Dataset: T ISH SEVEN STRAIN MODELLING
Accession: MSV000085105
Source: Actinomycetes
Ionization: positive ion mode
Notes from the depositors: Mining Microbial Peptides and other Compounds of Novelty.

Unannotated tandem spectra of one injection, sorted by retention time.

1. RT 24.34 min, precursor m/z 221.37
≤ 10 %: m/z 73.57,73.58,83.00,87.42,87.45,90.24,95.10,97.89,107.66,138.01,140.79,149.17,183.85,184.57,196.60,196.65,196.73,196.75,196.78,196.80,196.83
10–40 %: m/z 73.58,196.62,196.70,202.00,202.17
> 40 %: m/z 202.09,221.36

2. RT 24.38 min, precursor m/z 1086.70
≤ 10 %: m/z 294.25,359.33,360.53,412.31,530.42,562.40,747.99,809.19,858.18,890.14,1086.32
10–40 %: m/z 332.01,363.87,463.25,481.26,563.17,594.34,707.43,770.54,786.80,858.34,860.53,973.61,1014.71,1058.71
> 40 %: m/z 294.30,842.52

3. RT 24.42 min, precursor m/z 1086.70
≤ 10 %: m/z 312.05,358.95,360.54,363.87,481.26,563.56,575.10,575.54,630.47,699.49,809.12,843.51,1000.77,1058.71
10–40 %: m/z 332.00,391.26,463.25,563.19,594.35,770.54,786.77,858.31,860.54,1014.71
> 40 %: m/z 294.32,707.43,842.52,973.61

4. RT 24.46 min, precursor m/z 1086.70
≤ 10 %: m/z 294.26,363.87,786.22,861.53,1000.80,1001.73,1061.88
10–40 %: m/z 294.27,294.30,332.01,391.26,463.25,563.20,594.34,707.43,708.43,770.54,771.54,786.79,843.53,858.43,973.62,974.62,1014.72,1015.72,1086.45
> 40 %: m/z 294.33,842.52

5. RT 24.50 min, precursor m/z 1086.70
≤ 10 %: m/z 294.25,294.36,562.81
10–40 %: m/z 294.28,312.05,332.01,391.27,463.25,481.26,563.21,594.34,708.43,770.54,771.54,786.78,809.12,843.52,858.36,860.53,861.53,974.61,1014.72,1015.73,1086.36
> 40 %: m/z 294.33,707.43,842.52,973.62

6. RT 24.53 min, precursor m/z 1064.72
≤ 10 %: m/z 294.17,294.34,294.37,312.04,360.36,363.86,561.28,562.44,590.76,600.18,624.45,634.04,657.58,808.96,836.61,858.00,858.57,870.37,890.06,933.64,1000.80,1001.74
10–40 %: m/z 294.26,332.02,563.22,786.78
> 40 %: m/z 294.31,685.45

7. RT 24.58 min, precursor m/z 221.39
≤ 10 %: m/z 69.79,83.00,87.42,89.77,150.85,162.48,183.88,196.57,196.78
10–40 %: m/z 73.58,196.62,196.70,202.17
> 40 %: m/z 202.08,221.38

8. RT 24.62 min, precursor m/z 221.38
≤ 10 %: m/z 73.57,78.96,83.00,84.16,87.40,87.42,87.45,87.88,89.90,90.04,116.16,138.02,142.32,152.78,196.65,196.73,196.75,196.78,196.80,201.30,201.92
10–40 %: m/z 73.57,196.62,196.70,202.00,202.17
> 40 %: m/z 202.09,221.39

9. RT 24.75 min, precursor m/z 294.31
≤ 10 %: m/z 83.00,87.42,196.62,196.77
10–40 %: m/z 73.58,196.70
> 40 %: m/z 202.09,221.38,294.30

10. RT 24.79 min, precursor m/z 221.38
≤ 10 %: m/z 57.97,83.00,87.42,97.64,107.97,122.47,175.02,183.76,187.02,196.62
10–40 %: m/z 73.58,196.70,196.78,202.01,202.18
> 40 %: m/z 202.09,221.38

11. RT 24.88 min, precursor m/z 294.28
≤ 10 %: m/z 83.00,87.42,196.62,196.78
10–40 %: m/z 73.57,196.70
> 40 %: m/z 202.09,221.38,294.29

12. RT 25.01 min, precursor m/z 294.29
≤ 10 %: m/z 83.00,87.42,87.44,196.60,196.62,196.65,196.75
10–40 %: m/z 73.58,196.70,196.78,202.01,202.18
> 40 %: m/z 202.09,221.39,294.30

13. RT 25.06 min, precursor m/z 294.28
≤ 10 %: m/z 83.00,87.42,196.62,196.65,196.75
10–40 %: m/z 73.58,196.70,196.78,202.00,202.17
> 40 %: m/z 202.09,221.38,294.30

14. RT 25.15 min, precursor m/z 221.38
≤ 10 %: m/z 57.42,73.57,73.58,82.99,87.40,87.42,99.81,161.86,170.96,180.05,195.50,196.57,196.62,196.65,196.74,196.78,196.79,196.82,202.07,202.15,217.50,221.41
10–40 %: m/z 73.57,196.70,202.01,202.17
> 40 %: m/z 202.09,221.37

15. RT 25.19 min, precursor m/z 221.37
≤ 10 %: m/z 54.03,60.95,72.62,83.00,87.40,87.42,87.44,123.62,128.99,183.28,183.57,188.72,194.94,196.57,196.65,196.72,196.75,196.78,202.06,202.12,202.26
10–40 %: m/z 73.58,196.62,196.70,202.01,202.17
> 40 %: m/z 202.09,221.38

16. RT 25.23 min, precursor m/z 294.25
≤ 10 %: m/z 83.00,87.42
10–40 %: m/z 73.56,196.62,196.70,196.78,202.00,202.17
> 40 %: m/z 202.09,221.38,294.24

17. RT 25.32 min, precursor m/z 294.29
≤ 10 %: m/z 83.00,87.42,87.44,196.65,196.75,202.07,202.11
10–40 %: m/z 73.57,196.62,196.70,196.78,202.01,202.17
> 40 %: m/z 202.09,221.38,294.29

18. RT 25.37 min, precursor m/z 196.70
≤ 10 %: m/z 58.00,65.38,73.56,73.97,79.10,83.35,94.23,160.08,168.94,180.88,191.78,196.60
10–40 %: m/z 73.57,83.00,87.40,87.42,87.45,196.62,196.65,196.72,196.75,196.78
> 40 %: m/z 55.34,73.57,196.70

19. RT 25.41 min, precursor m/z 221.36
≤ 10 %: m/z 58.11,66.79,83.00,87.42,109.28,122.25,153.05,177.19,184.02,202.05
10–40 %: m/z 73.57,196.62,196.70,196.78,202.01,202.17
> 40 %: m/z 202.09,221.37

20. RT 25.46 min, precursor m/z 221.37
≤ 10 %: m/z 54.02,71.11,75.93,79.10,79.89,80.47,83.00,87.42,87.45,89.16,99.06,109.13,121.85,128.75,142.03,196.65,196.75,196.78,202.14,211.93
10–40 %: m/z 73.58,196.62,196.70,202.00,202.17
> 40 %: m/z 202.09,221.37

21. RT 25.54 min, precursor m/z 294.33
≤ 10 %: m/z 83.00,87.42,196.62,196.78
10–40 %: m/z 73.58,196.70
> 40 %: m/z 202.09,221.39,294.31

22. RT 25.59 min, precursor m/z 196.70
≤ 10 %: m/z 59.98,64.37,73.57,74.53,76.63,80.07,89.22,114.02,143.16,150.12,152.19,160.89,184.00,189.17,196.55,196.80
10–40 %: m/z 73.57,83.00,87.40,87.42,157.37,196.62,196.65,196.75,196.78
> 40 %: m/z 55.35,73.58,196.70

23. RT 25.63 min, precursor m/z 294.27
≤ 10 %: m/z 73.56,83.00,87.40,87.42,196.62,196.65,196.75,196.78,202.07
10–40 %: m/z 196.70,202.01,202.18,294.24,294.28
> 40 %: m/z 202.09,221.41

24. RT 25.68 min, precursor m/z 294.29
≤ 10 %: m/z 83.00,87.42,196.65,196.75,196.78
10–40 %: m/z 73.58,196.62,196.70,202.00,202.17
> 40 %: m/z 202.09,221.40,294.30

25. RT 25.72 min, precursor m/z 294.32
≤ 10 %: m/z 83.00,87.42,196.65,196.74,196.78,294.32
10–40 %: m/z 73.57,196.62,196.70,202.01,202.17
> 40 %: m/z 202.09,221.40,294.28

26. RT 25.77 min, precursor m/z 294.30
≤ 10 %: m/z 83.00,87.40,87.42,196.65,196.75,196.78,202.07,202.12,202.13,221.38
10–40 %: m/z 73.57,196.62,196.70,202.00,202.17
> 40 %: m/z 202.09,221.40,294.29

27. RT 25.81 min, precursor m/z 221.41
≤ 10 %: m/z 83.00,87.42,109.81,131.05,137.02,146.04,183.52,183.96,205.61
10–40 %: m/z 73.57,196.61,196.69,196.77,202.01
> 40 %: m/z 202.09,221.41

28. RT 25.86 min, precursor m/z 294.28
≤ 10 %: m/z 83.00,87.42
10–40 %: m/z 73.58,196.62,196.70,196.78,202.00
> 40 %: m/z 202.08,221.40,294.31

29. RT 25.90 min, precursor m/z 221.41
≤ 10 %: m/z 68.95,83.00,87.40,87.42,87.44,89.89,128.58,138.03,145.58,183.86,183.93,188.82,190.94,196.55,196.62,196.65,196.73,196.74,196.78,201.73,221.35,221.45
10–40 %: m/z 73.57,196.70,202.00,202.17
> 40 %: m/z 202.09,221.40

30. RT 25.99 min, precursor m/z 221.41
≤ 10 %: m/z 83.00,87.42,90.10,93.89,155.92,174.68,183.12,183.52,183.91,196.77,204.48
10–40 %: m/z 73.58,196.61,196.69
> 40 %: m/z 202.09,221.41

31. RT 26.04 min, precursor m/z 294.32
≤ 10 %: m/z 83.00,87.42,196.64,196.74,202.11,294.28,294.37
10–40 %: m/z 73.58,196.61,196.69,196.77,202.00,202.17
> 40 %: m/z 202.08,221.40,294.32

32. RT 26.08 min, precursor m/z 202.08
≤ 10 %: m/z 53.49,62.99,63.90,65.01,79.25,83.00,87.40,87.40,87.44,109.11,117.16,139.21,143.22,151.19,183.90,196.67,196.74
10–40 %: m/z 55.35,73.58,73.58,87.42,196.61,196.64,196.77,202.00,202.16
> 40 %: m/z 196.69,202.08

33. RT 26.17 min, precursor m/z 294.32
≤ 10 %: m/z 83.00,87.42,196.61,196.64,196.74,196.77,202.06,202.11,202.13
10–40 %: m/z 73.57,196.69,202.00,202.17
> 40 %: m/z 202.08,221.41,294.30

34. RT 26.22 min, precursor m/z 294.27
≤ 10 %: m/z 83.00,87.42
10–40 %: m/z 73.58,196.61,196.69,196.77,202.00,202.16
> 40 %: m/z 202.08,221.41,294.30

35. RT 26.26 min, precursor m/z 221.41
≤ 10 %: m/z 64.04,66.34,68.37,83.00,85.41,87.40,87.42,140.90,142.30,156.94,164.88,183.87,196.62
10–40 %: m/z 73.58,196.70,196.78,202.00,202.17
> 40 %: m/z 202.08,221.42

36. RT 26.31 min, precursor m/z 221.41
≤ 10 %: m/z 61.11,74.33,83.00,87.39,87.40,87.42,89.42,90.08,93.77,103.08,151.68,163.97,183.80,187.16,195.19,196.56,196.64,196.74,196.77,196.85,221.43
10–40 %: m/z 73.58,196.61,196.69,201.99,202.16
> 40 %: m/z 202.07,221.41

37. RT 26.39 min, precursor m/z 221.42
≤ 10 %: m/z 54.96,63.51,63.72,73.57,73.58,81.47,83.01,87.39,87.42,87.43,98.77,130.94,183.07,183.78,183.86,196.61,196.64,196.72,196.74,196.77,196.81,201.91
10–40 %: m/z 73.58,196.69,201.99,202.15
> 40 %: m/z 202.07,221.42

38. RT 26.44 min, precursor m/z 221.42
≤ 10 %: m/z 51.04,83.01,83.78,87.42,90.91,115.79,151.58,183.42,196.77
10–40 %: m/z 73.57,196.61,196.69,201.99,202.16
> 40 %: m/z 202.07,221.42

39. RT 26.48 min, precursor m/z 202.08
≤ 10 %: m/z 50.31,59.05,70.56,74.13,79.91,81.95,85.03,87.39,87.43,93.90,106.60,111.13,138.03,159.70,179.60,183.63,196.74
10–40 %: m/z 55.35,73.57,83.01,87.42,196.61,196.64,196.77,201.99,202.16
> 40 %: m/z 196.69,202.08

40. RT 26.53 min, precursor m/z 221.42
≤ 10 %: m/z 52.78,67.94,73.55,73.56,73.57,83.00,87.42,87.44,91.38,92.05,129.26,141.82,183.63,183.85,187.46,196.64,196.74,204.91
10–40 %: m/z 73.56,196.61,196.69,196.77,201.99,202.16
> 40 %: m/z 202.08,221.42

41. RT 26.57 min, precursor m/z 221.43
≤ 10 %: m/z 62.25,78.44,83.01,87.42,87.44,105.99,183.77,202.43
10–40 %: m/z 73.57,196.69,196.77
> 40 %: m/z 202.08,221.42

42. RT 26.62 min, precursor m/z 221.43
≤ 10 %: m/z 57.06,73.56,83.00,87.39,87.40,87.42,88.13,140.59,147.71,162.11,163.56,183.63,183.77,196.60,196.63,196.65,196.73,196.78,196.85,197.15
10–40 %: m/z 73.57,196.68,196.76,201.99,202.16
> 40 %: m/z 202.08,221.43

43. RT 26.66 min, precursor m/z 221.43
≤ 10 %: m/z 83.00,87.39,87.41,90.09,101.19,118.88,183.85
10–40 %: m/z 73.58,196.60,196.68,196.76,201.99,202.16
> 40 %: m/z 202.08,221.43

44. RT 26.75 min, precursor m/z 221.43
≤ 10 %: m/z 73.58,83.01,87.42,87.44,95.59,101.11,103.48,125.25,162.67,175.15,183.92,183.98,190.42,196.63,196.72,196.73,196.76,201.89,221.41
10–40 %: m/z 73.58,196.60,196.68,201.99,202.16
> 40 %: m/z 202.07,221.43

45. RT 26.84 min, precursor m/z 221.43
≤ 10 %: m/z 71.63,83.01,87.41,87.44,89.05,89.91,105.31,183.40,196.60
10–40 %: m/z 73.58,196.68,196.76,201.99,202.16
> 40 %: m/z 202.08,221.43

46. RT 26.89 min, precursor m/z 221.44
≤ 10 %: m/z 72.15,83.01,87.41,146.60,183.84,193.78,194.94,196.60,210.20
10–40 %: m/z 73.58,196.68,196.76,201.99,202.16
> 40 %: m/z 202.08,221.43

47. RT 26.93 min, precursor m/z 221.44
≤ 10 %: m/z 58.98,83.01,87.42,139.58,142.06,183.84
10–40 %: m/z 73.58,196.60,196.68,196.76,201.99
> 40 %: m/z 202.08,221.44

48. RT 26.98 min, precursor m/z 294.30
≤ 10 %: m/z 83.00,87.41,196.60,196.76
10–40 %: m/z 73.58,196.68,201.99,202.16
> 40 %: m/z 202.07,221.43,294.32

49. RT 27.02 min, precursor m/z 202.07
≤ 10 %: m/z 53.30,56.03,67.94,73.56,83.01,87.12,89.96,98.40,104.42,107.07,121.39,137.66,145.09,183.62,196.59,196.73
10–40 %: m/z 55.36,73.57,73.57,87.42,196.60,196.63,196.76,201.99,202.05,202.15
> 40 %: m/z 196.68,202.07

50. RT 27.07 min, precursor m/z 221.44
≤ 10 %: m/z 58.07,60.57,73.58,73.58,82.93,83.00,87.39,87.41,87.44,90.01,140.72,141.95,182.97,183.76,184.17,196.63,196.71,196.73,196.76,196.78,202.23
10–40 %: m/z 73.58,196.60,196.68,201.99,202.15
> 40 %: m/z 202.07,221.45

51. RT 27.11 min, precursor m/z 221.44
≤ 10 %: m/z 68.14,83.00,85.58,87.41,95.82,123.99,183.84,196.76,213.15
10–40 %: m/z 73.58,196.60,196.68,201.99
> 40 %: m/z 202.07,221.44
